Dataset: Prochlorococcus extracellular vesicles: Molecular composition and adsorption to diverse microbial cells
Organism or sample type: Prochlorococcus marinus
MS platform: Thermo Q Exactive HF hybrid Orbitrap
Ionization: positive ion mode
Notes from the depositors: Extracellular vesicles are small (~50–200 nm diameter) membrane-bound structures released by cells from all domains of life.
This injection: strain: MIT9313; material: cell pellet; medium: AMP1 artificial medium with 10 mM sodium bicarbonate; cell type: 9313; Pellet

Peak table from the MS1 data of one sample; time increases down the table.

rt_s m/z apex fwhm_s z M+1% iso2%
2 105.070 8.0e5 6 1 8 -
2 123.044 7.3e5 5 - - -
2 123.117 7.1e5 6 1 10 -
2 109.065 6.7e5 6 - - -
2 137.060 5.6e5 6 - - -
2 125.060 5.5e5 6 1 4 -
2 89.060 5.4e5 6 - - -
2 167.055 5.1e5 5 - - -
2 97.102 5.0e5 6 - - -
2 117.091 4.1e5 5 - - -
2 104.050 3.0e5 5 - - -
2 111.117 2.8e5 6 - - -
2 129.127 2.6e5 5 - - -
2 157.122 2.6e5 6 - - -
2 145.122 2.5e5 5 - - -
2 125.023 2.3e5 5 - - -
2 147.102 2.2e5 6 - - -
2 155.143 2.1e5 6 - - -
2 177.091 1.8e5 5 - - -
2 133.068 1.8e5 5 - - -
2 129.055 1.8e5 6 - - -
2 117.070 1.6e5 6 - - -
2 127.039 1.5e5 6 - - -
2 143.070 1.5e5 5 - - -
2 155.070 1.3e5 5 - - -
2 105.034 1.2e5 6 - - -
2 122.105 1.2e5 5 - - -
2 131.070 1.2e5 5 - - -
2 175.054 7.5e4 5 - - -
3 113.096 8.2e5 6 - - -
3 83.086 8.1e5 6 - - -
3 127.112 5.5e5 6 - - -
3 143.107 5.2e5 6 - - -
3 137.096 4.0e5 6 - - -
3 141.091 3.9e5 6 1 10 -
3 155.107 3.0e5 6 - - -
3 135.044 2.9e5 6 - - -
3 133.065 2.9e5 6 - - -
3 141.127 2.7e5 6 - - -
3 169.159 1.4e5 5 - - -
3 161.060 1.4e5 5 - - -
3 154.131 1.3e5 5 - - -
3 145.049 1.1e5 4 - - -
3 171.101 9.4e4 5 - - -
3 173.081 6.9e4 8 - - -
3 152.115 6.9e4 5 - - -
3 165.164 6.7e4 5 - - -
4 127.075 7.9e5 7 - - -
4 131.049 1.2e5 5 - - -
4 157.159 1.0e5 5 - - -
5 83.061 6.9e5 3 - - -
5 109.040 1.4e5 7 - - -
6 149.082 5.3e5 42 - - -
6 102.092 5.1e5 7 - - -
6 197.104 4.7e5 4 - - -
6 180.160 4.7e5 7 - - -
6 167.093 4.6e5 41 - - -
6 153.077 4.3e5 20 - - -
6 111.067 4.3e5 7 - - -
6 236.074 4.3e5 6 - - -
6 178.108 4.3e5 4 - - -
6 228.104 4.0e5 4 - - -
6 202.109 3.1e5 5 - - -
6 161.082 3.0e5 4 - - -
6 128.107 2.6e5 6 - - -
6 81.045 2.2e5 327 - - -
6 198.185 1.9e5 10 - - -
6 224.114 1.8e5 7 - - -
6 186.185 7.5e4 22 - - -
7 111.056 8.4e5 9 - - -
7 100.051 8.2e5 7 - - -
7 125.082 6.8e5 42 - - -
7 99.092 6.1e5 5 - - -
7 128.082 4.7e5 40 - - -
7 96.045 4.4e5 7 - - -
7 160.097 3.0e5 5 - - -
7 89.071 2.8e5 13 - - -
7 96.056 2.7e5 12 - - -
7 144.102 2.4e5 4 - - -
7 209.013 1.7e5 8 - - -
7 155.118 1.6e5 14 - - -
7 84.081 1.4e5 5 - - -
7 98.097 1.3e5 6 - - -
7 142.123 1.2e5 6 - - -
7 137.107 1.1e5 8 - - -
7 150.091 1.0e5 11 - - -
7 154.061 7.9e4 37 - - -
8 102.067 6.2e5 22 - - -
8 126.066 6.0e5 109 - - -
8 138.066 5.7e5 70 - - -
8 114.066 4.8e5 120 - - -
8 152.082 3.9e5 72 - - -
8 117.066 3.7e5 19 - - -
8 143.081 3.2e5 11 - - -
8 148.993 3.0e5 6 - - -
8 145.097 2.9e5 28 - - -
8 129.066 2.6e5 15 - - -
8 110.060 2.5e5 18 - - -
8 166.098 2.4e5 109 - - -
8 169.980 2.1e5 3 - - -
8 359.888 2.1e5 4 - - -
8 108.056 2.0e5 10 - - -
8 137.071 2.0e5 10 - - -
8 185.115 2.0e5 41 - - -
8 202.975 1.5e5 5 - - -
8 168.077 1.5e5 34 - - -
8 124.076 1.3e5 12 - - -
8 184.108 1.3e5 26 - - -
8 142.061 1.2e5 50 - - -
8 92.037 8.9e4 79 - - -
8 195.088 8.7e4 59 - - -
8 215.070 7.7e4 5 - - -
8 194.128 7.7e4 12 - - -
8 232.937 7.5e4 39 - - -
8 199.119 6.9e4 30 - - -
9 212.033 1.8e5 94 - - -
9 156.077 1.8e5 56 - - -
9 256.059 1.1e5 34 - - -
9 139.061 9.8e4 30 - - -
9 178.097 9.4e4 29 - - -
9 183.088 7.2e4 28 - - -
10 141.066 2.7e5 53 - - -
10 173.082 9.2e4 20 - - -
13 179.064 7.8e4 44 - - -
14 91.051 8.0e4 65 - - -
14 106.065 6.7e4 41 - - -
15 94.066 7.7e5 29 - - -
15 165.077 1.4e5 111 - - -
16 108.081 2.7e5 38 - - -
17 158.096 1.7e5 67 - - -
17 122.097 1.3e5 60 - - -
17 381.110 9.3e4 97 - - -
18 265.189 1.8e5 94 - - -
18 536.166 1.7e5 82 1 44 -
20 130.065 9.9e4 83 - - -
20 136.112 7.5e4 59 - - -
21 104.107 4.2e5 4 - - -
21 88.113 3.1e5 94 - - -
21 150.128 6.9e4 66 - - -
22 157.170 2.1e5 448 - - -
22 167.079 1.8e5 91 - - -
28 210.196 9.1e4 133 - - -
30 205.108 8.6e4 124 - - -
30 144.081 8.2e4 75 - - -
32 226.211 6.9e4 146 - - -
32 239.149 6.6e4 101 - - -
33 405.200 1.6e5 95 - - -
34 294.952 8.4e4 93 - - -
42 338.342 2.3e5 150 1 25 -
42 143.154 1.6e5 80 - - -
42 139.075 7.1e4 84 - - -
43 531.201 2.6e5 88 - - -
43 449.147 2.4e5 93 - - -
43 237.233 8.0e4 143 - - -
49 100.113 6.5e5 156 - - -
50 126.077 7.9e4 13 - - -
54 376.319 6.7e4 60 - - -
57 124.041 7.4e4 53 - - -
59 391.094 6.0e5 103 - - -
64 404.032 7.3e4 77 - - -
67 377.004 9.0e4 91 - - -
77 124.041 7.2e4 30 - - -
78 235.081 1.2e5 95 - - -
81 341.037 6.6e4 90 - - -
87 335.978 1.6e5 94 - - -
87 126.077 9.1e4 59 - - -
88 143.114 7.3e4 146 - - -
88 273.167 6.9e4 58 - - -
90 587.453 1.4e5 96 - - -
90 229.141 7.3e4 81 - - -
94 215.125 8.7e4 28 - - -
94 445.165 7.4e4 60 - - -
95 251.173 8.0e4 92 - - -
95 217.104 7.8e4 92 - - -
95 463.163 7.6e4 86 - - -
95 288.944 6.6e4 28 - - -
97 165.062 7.1e4 83 - - -
98 319.055 1.8e5 75 - - -
98 124.041 6.6e4 8 - - -
100 452.147 1.3e5 89 - - -
101 261.121 1.1e5 17 - - -
101 373.094 8.7e4 79 - - -
102 354.051 1.3e5 11 - - -
102 392.098 7.0e4 88 - - -
103 365.207 7.9e4 10 - - -
104 190.107 7.4e5 9 1 10 -
104 806.508 6.2e5 7 1 46 -
104 815.495 5.3e5 7 1 45 -
104 736.513 3.8e5 6 1 43 -
104 547.472 2.8e5 6 1 39 -
104 313.176 2.1e5 7 - - -
104 313.274 1.7e5 7 - - -
104 828.549 1.6e5 6 1 32 -
104 796.525 1.6e5 7 1 40 -
104 276.196 1.5e5 23 - - -
104 854.566 1.5e5 6 - - -
104 738.527 1.4e5 6 - - -
104 311.258 1.3e5 6 - - -
104 549.488 1.2e5 6 - - -
104 836.555 1.1e5 6 1 52 -
104 223.977 1.1e5 52 - - -
104 423.183 1.1e5 8 - - -
104 838.571 9.7e4 7 1 62 -
104 539.288 9.5e4 6 - - -
104 257.149 9.3e4 9 - - -
104 837.477 9.3e4 8 1 46 -
104 798.540 8.8e4 7 - - -
104 273.148 8.5e4 7 - - -
104 383.218 8.3e4 10 - - -
104 536.349 7.0e4 6 - - -
104 868.545 7.0e4 4 - - -
104 124.041 6.6e4 5 - - -
105 292.014 7.8e5 98 - - -
105 239.139 7.5e5 8 1 12 -
105 268.014 4.8e5 48 - - -
105 789.479 4.2e5 8 1 53 16
105 796.487 4.1e5 7 1 43 -
105 194.085 4.0e5 7 - - -
105 826.534 3.7e5 6 1 48 -
105 756.493 3.0e5 7 1 56 -
105 824.519 3.0e5 7 1 47 -
105 164.040 2.4e5 5 - - -
105 400.244 2.0e5 7 1 22 -
105 285.242 1.9e5 6 - - -
105 813.477 1.5e5 7 - - -
105 511.257 1.2e5 6 - - -
105 105.074 1.2e5 10 - - -
105 521.456 1.0e5 6 - - -
105 754.477 1.0e5 5 - - -
105 840.513 1.0e5 5 - - -
105 306.030 1.0e5 20 - - -
105 840.586 8.3e4 7 - - -
105 822.503 7.8e4 5 - - -
105 346.089 7.8e4 4 - - -
106 105.043 4.7e5 5 - - -
106 168.069 4.4e5 13 - - -
106 817.510 2.2e5 7 1 44 -
106 798.500 2.0e5 6 1 40 -
106 809.447 1.6e5 8 - - -
106 193.134 1.3e5 14 - - -
106 811.459 1.2e5 9 - - -
106 336.326 9.0e4 45 - - -
106 187.108 9.0e4 147 - - -
106 842.528 9.0e4 6 - - -
106 814.491 8.3e4 7 - - -
106 244.210 8.2e4 146 - - -
107 300.192 1.4e5 11 - - -
107 785.446 1.1e5 4 - - -
107 354.337 8.9e4 44 - - -
107 251.223 7.3e4 103 - - -
107 172.072 6.6e4 16 - - -
109 444.271 9.8e4 16 - - -
109 309.069 7.8e4 5 - - -
109 312.253 7.4e4 17 - - -
111 305.132 5.2e5 6 1 17 -
111 179.064 9.4e4 10 - - -
111 433.782 8.3e4 4 - - -
112 385.296 2.2e5 7 2 57 -
112 702.214 1.7e5 5 1 48 44
112 389.254 1.6e5 6 3 50 -
112 809.484 1.4e5 6 - - -
112 708.512 1.1e5 6 - - -
112 776.233 1.1e5 4 1 77 -
112 362.987 1.1e5 6 - - -
112 890.518 7.9e4 8 - - -
112 363.238 7.1e4 4 - - -
112 119.082 5.6e5 6 - - -
112 371.281 3.7e5 6 2 41 -
112 685.436 2.3e5 6 1 52 -
112 554.176 2.1e5 5 1 49 -
112 628.194 2.1e5 5 1 52 39
112 372.279 1.5e5 6 - - -
112 885.552 1.3e5 8 1 57 -
112 498.804 1.3e5 5 2 60 -
112 483.647 1.2e5 5 3 66 -
112 870.434 1.1e5 5 1 58 -
112 883.537 8.7e4 9 - - -
112 884.444 8.1e4 6 - - -
113 721.508 7.6e5 6 1 51 -
113 535.430 6.5e5 8 - - -
113 293.191 4.6e5 6 2 29 -
113 735.523 4.1e5 6 1 41 -
113 701.410 4.0e5 6 1 52 -
113 413.266 3.3e5 6 1 30 -
113 551.425 3.3e5 8 - - -
113 531.390 2.9e5 7 - - -
113 452.337 2.5e5 7 1 31 -
113 591.261 2.4e5 8 1 39 -
113 750.407 2.3e5 7 1 52 52
113 190.050 2.1e5 9 - - -
113 293.095 2.1e5 7 - - -
113 567.419 1.7e5 8 - - -
113 376.313 1.5e5 5 - - -
113 429.240 1.5e5 4 - - -
113 362.298 1.5e5 6 - - -
113 585.430 1.4e5 7 1 41 -
113 284.214 1.3e5 9 - - -
113 534.421 1.2e5 8 - - -
113 533.415 1.2e5 6 - - -
113 444.375 1.0e5 8 - - -
113 141.051 1.0e5 139 - - -
113 268.219 1.0e5 14 - - -
113 585.375 9.3e4 7 - - -
113 549.409 8.9e4 8 - - -
113 441.788 8.8e4 5 - - -
113 662.470 8.8e4 7 - - -
113 279.159 8.6e4 7 - - -
113 169.980 8.5e4 20 - - -
113 371.101 8.4e4 4 - - -
113 550.415 7.4e4 8 - - -
113 150.112 7.2e4 146 - - -
114 149.023 2.9e5 8 - - -
114 440.410 7.5e4 4 - - -
114 230.059 7.3e4 4 - - -
115 253.064 5.9e5 6 1 13 -
115 213.033 1.7e5 6 - - -
115 270.091 8.8e4 4 - - -
116 718.547 3.8e5 6 1 45 30
116 589.245 3.7e5 9 1 41 -
116 723.502 3.1e5 5 - - -
116 716.531 1.8e5 6 1 54 -
116 652.241 7.6e4 10 - - -
116 430.244 7.1e4 7 - - -
117 353.157 6.8e5 5 1 20 -
117 393.286 3.7e5 5 1 23 -
117 376.259 1.9e5 6 - - -
117 287.149 1.7e5 5 - - -
117 392.228 9.9e4 4 - - -
117 344.207 9.4e4 6 - - -
118 309.131 6.9e5 5 1 14 -
118 104.107 9.6e4 6 - - -
118 226.118 8.0e4 5 - - -
118 170.056 6.6e4 6 - - -
119 432.238 1.4e5 9 - - -
119 344.243 1.2e5 6 - - -
119 555.318 7.9e4 13 - - -
120 415.211 1.4e5 11 - - -
121 308.207 2.4e5 6 - - -
121 316.321 1.2e5 12 - - -
121 387.180 1.1e5 5 - - -
121 404.207 9.6e4 6 - - -
122 288.290 6.8e5 14 1 21 -
122 485.359 2.2e5 6 - - -
122 291.180 1.1e5 7 - - -
122 318.112 6.9e4 7 - - -
122 249.185 6.8e4 13 - - -
122 279.080 6.7e4 6 - - -
123 265.196 1.1e5 7 - - -
123 267.195 8.3e4 13 - - -
123 307.188 7.2e4 10 - - -
124 215.093 1.2e5 10 - - -
125 350.195 2.2e5 7 - - -
125 313.162 2.0e5 9 - - -
125 261.110 1.9e5 7 - - -
125 232.069 1.7e5 6 - - -
125 192.138 1.7e5 7 - - -
125 324.202 1.6e5 6 - - -
125 81.070 1.3e5 8 - - -
125 143.120 1.2e5 147 - - -
125 130.025 1.0e5 4 - - -
125 168.040 8.6e4 5 - - -
125 163.076 8.4e4 10 - - -
125 257.136 7.1e4 6 - - -
126 280.175 5.7e5 6 - - -
126 263.149 3.7e5 6 - - -
127 113.060 8.1e5 7 - - -
127 285.131 4.1e5 7 - - -
127 199.180 1.3e5 9 - - -
127 239.089 1.0e5 5 - - -
127 187.127 9.9e4 8 - - -
127 244.133 7.3e4 7 - - -
127 131.107 7.0e4 5 - - -
127 271.152 6.6e4 12 - - -
128 229.141 7.6e5 8 - - -
128 224.186 3.7e5 6 - - -
128 241.105 3.7e5 6 - - -
128 236.149 2.5e5 6 - - -
128 219.123 2.2e5 6 - - -
128 390.249 1.3e5 8 - - -
128 283.115 8.3e4 6 - - -
129 225.197 1.2e5 13 - - -
129 353.218 4.5e5 7 1 16 -
129 251.185 3.8e5 8 - - -
129 243.084 1.6e5 6 - - -
129 233.078 1.1e5 6 - - -
129 238.129 7.3e4 4 - - -
129 221.102 7.0e4 5 - - -
130 163.133 4.3e5 7 - - -
130 273.167 3.6e5 8 - - -
130 185.115 3.3e5 7 - - -
130 107.967 2.5e5 42 - - -
130 260.222 1.3e5 8 - - -
130 253.105 1.1e5 6 - - -
130 169.122 9.2e4 6 - - -
130 107.071 7.8e4 5 - - -
130 324.165 7.5e4 4 - - -
131 258.149 9.2e4 7 - - -
131 329.121 8.1e4 5 - - -
131 214.123 6.9e4 6 - - -
131 197.117 6.7e4 7 - - -
